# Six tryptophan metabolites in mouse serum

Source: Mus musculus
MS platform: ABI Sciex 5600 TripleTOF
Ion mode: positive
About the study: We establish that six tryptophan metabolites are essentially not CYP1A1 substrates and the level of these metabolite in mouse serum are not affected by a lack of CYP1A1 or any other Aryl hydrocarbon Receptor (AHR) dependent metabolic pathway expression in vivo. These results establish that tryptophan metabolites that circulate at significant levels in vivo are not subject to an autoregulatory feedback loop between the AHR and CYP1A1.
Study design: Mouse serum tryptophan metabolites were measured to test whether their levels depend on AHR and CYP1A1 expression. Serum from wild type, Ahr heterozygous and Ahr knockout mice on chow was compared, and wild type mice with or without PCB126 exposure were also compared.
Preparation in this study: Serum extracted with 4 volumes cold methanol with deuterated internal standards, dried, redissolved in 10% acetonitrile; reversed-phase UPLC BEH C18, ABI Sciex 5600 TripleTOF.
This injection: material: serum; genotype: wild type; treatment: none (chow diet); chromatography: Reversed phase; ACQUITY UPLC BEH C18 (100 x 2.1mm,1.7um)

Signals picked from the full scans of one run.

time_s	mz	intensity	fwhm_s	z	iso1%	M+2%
710	355.208	9.5e2	13	-	-	-
710	503.317	2.0e2	18	-	-	-
710	369.223	1.6e2	21	-	-	-
712	229.143	1.1e3	13	-	-	-
712	342.110	3.4e2	10	-	-	-
712	799.505	2.2e2	10	-	-	-
715	365.193	1.8e2	8	-	-	-
718	255.159	5.5e2	8	-	-	-
718	277.141	5.3e2	13	-	-	-
718	577.353	3.1e2	13	-	-	-
718	433.255	2.1e2	13	-	-	-
718	427.207	2.1e2	23	-	-	-
720	279.156	4.4e2	16	-	-	-
723	337.198	2.6e2	21	-	-	-
723	999.722	1.8e2	21	-	-	-
725	267.157	7.5e2	16	-	-	-
728	342.263	6.7e2	18	-	-	-
728	345.206	3.8e2	10	-	-	-
728	221.152	3.6e2	47	-	-	-
728	970.698	1.6e2	26	-	-	-
730	383.179	2.0e2	23	-	-	-
730	499.295	1.9e2	36	-	-	-
730	211.170	1.4e2	16	-	-	-
730	471.305	1.1e2	16	-	-	-
730	115.963	8.7e1	23	-	-	-
733	534.313	8.1e2	10	-	-	-
733	377.229	5.7e2	10	-	-	-
733	366.139	4.8e2	41	-	-	-
733	140.068	2.9e2	16	-	-	-
733	478.323	2.8e2	16	-	-	-
733	590.321	2.2e2	16	-	-	-
733	56.012	1.7e2	114	-	-	-
733	185.114	1.5e2	16	-	-	-
733	269.174	1.3e2	13	-	-	-
733	186.221	1.2e2	21	-	-	-
736	297.166	4.1e2	13	-	-	-
736	543.322	3.4e2	16	-	-	-
736	621.305	2.1e2	13	-	-	-
736	217.105	1.7e2	21	-	-	-
736	184.057	1.7e2	13	-	-	-
741	423.198	1.2e3	16	-	-	-
741	401.218	6.0e2	21	-	-	-
743	253.142	1.3e3	21	-	-	-
743	421.261	1.0e3	10	-	-	-
743	149.022	6.0e2	13	-	-	-
743	367.209	5.4e2	21	-	-	-
743	291.156	4.9e2	26	-	-	-
743	643.285	3.7e2	34	-	-	-
743	462.275	3.5e2	36	-	-	-
743	485.289	2.9e2	18	-	-	-
746	436.254	9.5e2	8	-	-	-
746	323.181	8.5e2	23	-	-	-
746	504.331	6.2e2	8	-	-	-
746	266.173	3.4e2	39	-	-	-
746	239.163	3.3e2	49	-	-	-
746	413.262	2.8e2	21	-	-	-
746	283.190	2.8e2	36	-	-	-
749	485.233	1.0e3	13	-	-	-
749	480.277	6.9e2	21	-	-	-
749	550.330	5.9e2	18	-	-	-
749	390.264	4.2e2	18	-	-	-
749	581.302	4.0e2	23	-	-	-
749	143.958	3.2e2	36	-	-	-
749	369.191	3.2e2	31	-	-	-
749	321.166	2.8e2	39	-	-	-
749	503.827	2.2e2	21	-	-	-
749	597.300	2.0e2	16	-	-	-
749	236.165	2.0e2	39	-	-	-
751	237.148	6.8e2	13	-	-	-
751	335.178	2.8e2	18	-	-	-
751	211.168	2.2e2	21	-	-	-
754	432.238	9.0e2	10	-	-	-
754	518.319	5.5e2	13	-	-	-
754	482.288	5.2e2	26	-	-	-
756	377.228	1.0e3	16	-	-	-
756	475.340	1.0e3	10	-	-	-
756	309.207	4.0e2	23	-	-	-
756	548.274	3.8e2	18	-	-	-
756	233.113	2.5e2	13	-	-	-
759	848.530	5.1e2	13	-	-	-
759	349.198	3.1e2	16	-	-	-
759	347.178	2.7e2	16	-	-	-
762	463.306	1.1e3	10	-	-	-
762	491.302	4.1e2	10	-	-	-
762	305.171	3.7e2	21	-	-	-
764	441.335	6.8e2	21	-	-	-
764	579.355	4.8e2	16	-	-	-
764	478.295	4.7e2	28	-	-	-
764	601.364	4.5e2	16	-	-	-
764	361.273	3.7e2	16	-	-	-
764	317.172	2.7e2	21	-	-	-
764	171.101	2.4e2	10	-	-	-
767	757.553	5.9e2	16	-	-	-
767	337.199	2.9e2	18	-	-	-
767	332.202	1.9e2	18	-	-	-
769	311.184	1.3e3	10	-	-	-
769	543.325	1.2e3	10	-	-	-
769	281.172	9.5e2	23	-	-	-
769	792.587	7.2e2	10	-	-	-
769	815.635	4.1e2	28	-	-	-
769	311.219	2.5e2	23	-	-	-
769	217.104	2.1e2	26	-	-	-
772	373.273	1.2e3	26	-	-	-
772	805.047	4.3e2	21	-	-	-
772	235.168	3.1e2	26	-	-	-
774	423.262	6.6e2	26	-	-	-
774	836.663	5.9e2	18	-	-	-
774	540.363	5.7e2	13	-	-	-
774	557.343	3.7e2	21	-	-	-
774	251.164	2.8e2	21	-	-	-
774	399.765	2.7e2	28	-	-	-
777	608.327	6.7e2	18	-	-	-
777	308.265	5.8e2	31	-	-	-
777	608.375	4.8e2	16	-	-	-
777	880.485	4.6e2	16	-	-	-
777	480.281	3.8e2	16	-	-	-
777	226.181	3.4e2	62	-	-	-
780	505.335	4.3e2	18	-	-	-
780	835.600	4.3e2	21	-	-	-
782	398.339	1.1e3	16	2	49	-
782	124.963	7.1e2	80	-	-	-
782	406.248	6.9e2	13	-	-	-
782	838.512	6.8e2	21	-	-	-
782	801.533	5.6e2	18	-	-	-
782	433.247	5.4e2	31	-	-	-
782	307.188	5.0e2	16	-	-	-
782	878.524	4.8e2	21	-	-	-
782	449.320	4.2e2	16	-	-	-
785	770.059	8.8e2	18	-	-	-
785	454.292	4.7e2	18	-	-	-
785	798.541	4.3e2	18	-	-	-
787	408.247	9.9e2	31	-	-	-
787	850.533	8.4e2	18	-	-	-
787	764.531	7.5e2	13	-	-	-
787	849.534	6.6e2	28	-	-	-
787	892.585	5.6e2	26	-	-	-
787	806.049	4.2e2	36	-	-	-
787	373.215	3.3e2	18	-	-	-
790	791.562	1.0e3	28	-	-	-
790	351.212	4.7e2	28	-	-	-
790	98.960	3.9e2	49	-	-	-
795	371.358	1.0e3	75	-	-	-
795	770.572	6.7e2	23	-	-	-
795	599.502	5.1e2	31	-	-	-
795	600.504	4.2e2	23	-	-	-
798	934.525	1.2e3	16	-	-	-
798	791.626	1.1e3	16	-	-	-
798	790.541	1.1e3	36	-	-	-
798	547.358	7.7e2	21	-	-	-
798	825.536	6.3e2	13	-	-	-
798	124.086	5.4e2	44	-	-	-
800	806.634	1.1e3	21	-	-	-
800	740.523	1.0e3	26	-	-	-
800	777.536	1.0e3	13	-	-	-
800	805.054	9.6e2	26	-	-	-
800	803.606	7.3e2	36	-	-	-
803	798.563	1.2e3	21	-	-	-
806	791.571	1.1e3	26	-	-	-
806	891.815	1.1e3	26	-	-	-
806	385.168	1.0e3	21	-	-	-
806	802.553	9.2e2	31	-	-	-
806	419.747	7.0e2	13	-	-	-
808	422.760	1.2e3	26	-	-	-
808	637.389	1.2e3	10	-	-	-
808	824.544	1.1e3	28	-	-	-
813	83.996	8.6e2	88	-	-	-
813	594.375	8.1e2	28	-	-	-
813	122.096	7.3e2	83	-	-	-
816	398.844	1.2e3	49	-	-	-
816	277.215	1.2e3	16	-	-	-
816	791.538	1.2e3	13	-	-	-
816	391.273	6.2e2	13	-	-	-
819	757.162	9.5e2	23	-	-	-
819	863.410	7.6e2	21	-	-	-
821	655.906	1.2e3	8	-	-	-
821	506.358	1.1e3	31	-	-	-
826	589.382	9.1e2	23	-	-	-
829	445.362	8.1e2	18	-	-	-
831	843.648	1.1e3	39	-	-	-
834	385.340	9.3e2	36	-	-	-
842	865.519	1.1e3	26	-	-	-
844	431.746	1.2e3	18	-	-	-
844	510.349	1.2e3	13	-	-	-
844	770.060	1.1e3	28	-	-	-
847	935.528	1.0e3	31	-	-	-
850	387.844	1.0e3	18	-	-	-
852	725.557	1.1e3	13	-	-	-
852	791.589	9.2e2	16	-	-	-
870	559.370	9.8e2	13	-	-	-
875	124.086	8.8e2	16	-	-	-
875	662.442	8.7e2	18	2	105	-
881	654.429	1.3e3	16	-	-	-
881	606.383	7.2e2	13	-	-	-
881	643.422	5.6e2	21	-	-	-
883	807.623	1.2e3	21	-	-	-
883	765.547	1.0e3	23	-	-	-
883	648.421	1.0e3	31	-	-	-
886	640.930	1.3e3	23	-	-	-
886	758.644	1.1e3	26	-	-	-
886	632.421	9.7e2	23	-	-	-
888	610.401	1.0e3	26	-	-	-
891	284.291	1.2e3	10	-	-	-
891	596.902	1.1e3	13	-	-	-
891	711.276	6.9e2	21	-	-	-
891	387.572	6.1e2	47	-	-	-
891	228.196	4.3e2	13	-	-	-
894	410.760	1.2e3	28	-	-	-
894	823.597	1.2e3	16	-	-	-
894	755.544	1.1e3	31	-	-	-
894	319.158	1.1e3	18	-	-	-
894	735.991	8.6e2	13	-	-	-
894	502.501	7.1e2	26	-	-	-
894	126.959	7.1e2	60	-	-	-
894	84.994	3.7e2	21	-	-	-
896	599.379	1.3e3	16	-	-	-
896	848.564	1.2e3	16	-	-	-
896	824.028	8.8e2	28	-	-	-
896	406.249	4.7e2	16	-	-	-
899	867.631	1.1e3	23	-	-	-
899	184.072	1.1e3	44	-	-	-
899	384.253	7.5e2	34	-	-	-
901	407.343	1.3e3	13	-	-	-
901	855.559	1.2e3	16	-	-	-
901	742.560	1.1e3	13	-	-	-
901	574.891	1.0e3	18	-	-	-
901	672.938	5.5e2	13	-	-	-
904	811.041	8.1e2	31	-	-	-
907	83.997	1.3e3	34	-	-	-
907	411.768	9.3e2	16	-	-	-
912	227.199	1.0e3	18	-	-	-
912	859.601	8.9e2	21	-	-	-
912	639.430	8.8e2	23	-	-	-
914	341.179	1.3e3	16	-	-	-
914	509.280	1.2e3	18	-	-	-
914	390.772	8.1e2	31	-	-	-
914	213.183	7.9e2	10	-	-	-
917	558.352	7.9e2	16	-	-	-
917	387.846	4.4e2	36	-	-	-
920	521.344	1.2e3	34	-	-	-
920	662.434	1.1e3	18	-	-	-
920	800.574	1.1e3	16	-	-	-
920	838.558	1.0e3	21	-	-	-
920	60.044	3.8e2	57	-	-	-
922	487.294	1.3e3	10	-	-	-
922	742.545	1.2e3	44	-	-	-
922	874.579	1.1e3	39	-	-	-
922	574.381	4.7e2	10	-	-	-
925	866.553	7.3e2	23	-	-	-
925	678.427	7.0e2	39	-	-	-
927	759.647	1.2e3	23	-	-	-
927	523.354	8.8e2	18	-	-	-
927	309.129	7.9e2	23	-	-	-
927	849.537	7.7e2	34	-	-	-
927	790.034	6.4e2	18	-	-	-
930	623.405	1.0e3	23	-	-	-
930	820.516	5.6e2	16	-	-	-
930	143.958	5.5e2	31	-	-	-
932	479.334	1.3e3	23	-	-	-
932	420.250	1.3e3	26	-	-	-
932	397.182	9.5e2	21	-	-	-
932	411.765	7.4e2	21	-	-	-
935	409.752	9.4e2	34	-	-	-
935	419.246	7.2e2	18	-	-	-
935	825.550	6.5e2	16	-	-	-
938	704.443	1.3e3	28	-	-	-
938	835.660	1.2e3	31	-	-	-
938	816.820	1.2e3	13	-	-	-
938	385.336	1.1e3	13	-	-	-
938	746.558	1.0e3	10	-	-	-
940	888.550	1.3e3	13	-	-	-
940	868.532	1.3e3	31	-	-	-
940	407.845	5.8e2	18	-	-	-
940	126.961	5.7e2	39	-	-	-
943	795.573	1.3e3	23	-	-	-
943	775.554	1.3e3	13	-	-	-
943	385.290	1.3e3	10	-	-	-
943	570.282	1.2e3	18	-	-	-
943	813.534	1.1e3	13	-	-	-
943	864.462	9.0e2	21	-	-	-
945	398.841	1.2e3	16	-	-	-
945	798.020	1.1e3	16	-	-	-
945	411.261	1.1e3	21	-	-	-
945	824.560	8.8e2	23	-	-	-
945	369.353	7.3e2	23	-	-	-
945	406.746	6.5e2	16	-	-	-
945	124.086	4.7e2	28	-	-	-
948	608.389	1.2e3	34	-	-	-
951	808.525	9.5e2	34	-	-	-
956	282.166	9.2e2	10	-	-	-
956	855.554	6.6e2	23	-	-	-
961	734.561	1.2e3	31	-	-	-
961	848.649	9.2e2	88	-	-	-
961	816.589	7.6e2	44	-	-	-
961	370.351	5.4e2	28	-	-	-
964	793.041	9.2e2	10	-	-	-
964	418.740	8.2e2	21	-	-	-
964	98.961	5.5e2	117	-	-	-
964	791.045	5.2e2	23	-	-	-
966	870.539	1.2e3	26	-	-	-
966	868.524	1.0e3	16	-	-	-
966	796.747	6.1e2	13	-	-	-
969	756.158	1.2e3	39	-	-	-
969	783.066	1.0e3	23	-	-	-
969	780.114	1.0e3	13	-	-	-
969	384.369	7.7e2	62	-	-	-
969	69.993	4.1e2	23	-	-	-
969	108.079	3.1e2	16	-	-	-
971	479.331	1.3e3	39	-	-	-
971	817.585	1.1e3	16	-	-	-
971	741.547	9.0e2	28	-	-	-
971	824.536	8.3e2	13	1	76	-
971	827.594	6.7e2	28	-	-	-
971	339.165	6.7e2	16	-	-	-
971	818.548	6.2e2	16	-	-	-
971	184.073	5.6e2	10	-	-	-
971	816.541	5.5e2	13	-	-	-
974	859.593	1.1e3	44	-	-	-
974	409.751	9.5e2	36	-	-	-
974	874.570	6.8e2	18	-	-	-
974	884.496	5.9e2	31	-	-	-
974	423.769	4.7e2	10	-	-	-
974	788.688	3.7e2	26	3	136	-
976	872.541	1.3e3	28	-	-	-
976	782.062	1.2e3	49	-	-	-
976	844.526	1.1e3	16	-	-	-
976	780.080	1.0e3	21	-	-	-
976	708.500	1.0e3	28	-	-	-
976	854.562	9.9e2	26	-	-	-
976	892.867	6.1e2	28	-	-	-
979	805.037	8.6e2	18	-	-	-
979	890.757	7.5e2	13	-	-	-
979	803.592	7.3e2	65	-	-	-
979	126.961	6.0e2	186	-	-	-
979	776.541	5.8e2	10	-	-	-
982	826.542	1.3e3	36	-	-	-
982	812.519	1.3e3	23	-	-	-
982	430.375	1.2e3	47	-	-	-
982	827.533	1.1e3	31	-	-	-
982	782.091	9.5e2	18	-	-	-
982	740.554	9.5e2	23	-	-	-
982	820.519	9.3e2	31	-	-	-
982	856.561	9.0e2	21	-	-	-
982	796.568	8.5e2	23	-	-	-
982	871.881	7.7e2	57	-	-	-
982	385.333	7.2e2	26	-	-	-
982	837.607	6.3e2	26	-	-	-
982	851.587	6.1e2	26	-	-	-
982	391.276	6.0e2	23	-	-	-
982	739.503	4.4e2	39	-	-	-
984	398.761	1.2e3	41	-	-	-
984	311.293	8.9e2	26	-	-	-
984	421.247	8.4e2	31	-	-	-
984	835.664	8.4e2	26	-	-	-
984	319.162	8.3e2	96	-	-	-
984	824.542	7.0e2	16	-	-	-
984	808.651	6.0e2	26	-	-	-
984	309.276	5.7e2	16	-	-	-
987	810.527	1.2e3	75	2	96	-
987	802.045	1.1e3	18	1	52	-
987	817.575	9.8e2	23	-	-	-
987	814.035	9.6e2	18	-	-	-
987	678.467	9.0e2	34	-	-	-
987	907.565	7.6e2	34	-	-	-
987	363.165	6.7e2	34	-	-	-
987	823.604	6.6e2	21	-	-	-
987	497.344	5.8e2	23	-	-	-
987	84.994	3.1e2	18	-	-	-
989	813.549	1.1e3	34	-	-	-
989	719.569	1.0e3	39	-	-	-
989	421.252	8.5e2	52	-	-	-
989	793.710	8.2e2	47	-	-	-
989	880.474	7.0e2	16	-	-	-
989	814.572	6.8e2	21	-	-	-
989	435.306	5.1e2	54	-	-	-
992	823.543	1.1e3	70	-	-	-
992	663.445	9.6e2	18	-	-	-
992	797.762	9.4e2	23	-	-	-
992	805.052	8.8e2	34	-	-	-
992	674.438	8.7e2	10	-	-	-
992	845.539	5.8e2	34	-	-	-
992	741.523	5.2e2	23	-	-	-
992	228.197	4.6e2	39	-	-	-
995	385.335	9.0e2	18	-	-	-
995	398.841	8.0e2	62	-	-	-
995	812.028	7.3e2	49	-	-	-
997	840.574	9.7e2	41	1	57	-
1000	816.634	1.3e3	57	-	-	-
1000	742.540	1.2e3	18	-	-	-
1000	774.630	9.8e2	62	-	-	-
1000	812.774	8.9e2	34	-	-	-
1000	708.513	8.7e2	21	-	-	-
1000	823.037	8.4e2	26	-	-	-
1000	886.503	7.7e2	34	-	-	-
1000	351.289	6.7e2	10	-	-	-
1000	892.580	6.2e2	28	-	-	-
1000	421.746	5.2e2	34	-	-	-
1002	848.564	1.2e3	23	-	-	-
1002	407.346	9.8e2	31	-	-	-
1002	755.538	9.0e2	60	-	-	-
1002	718.588	7.1e2	28	-	-	-
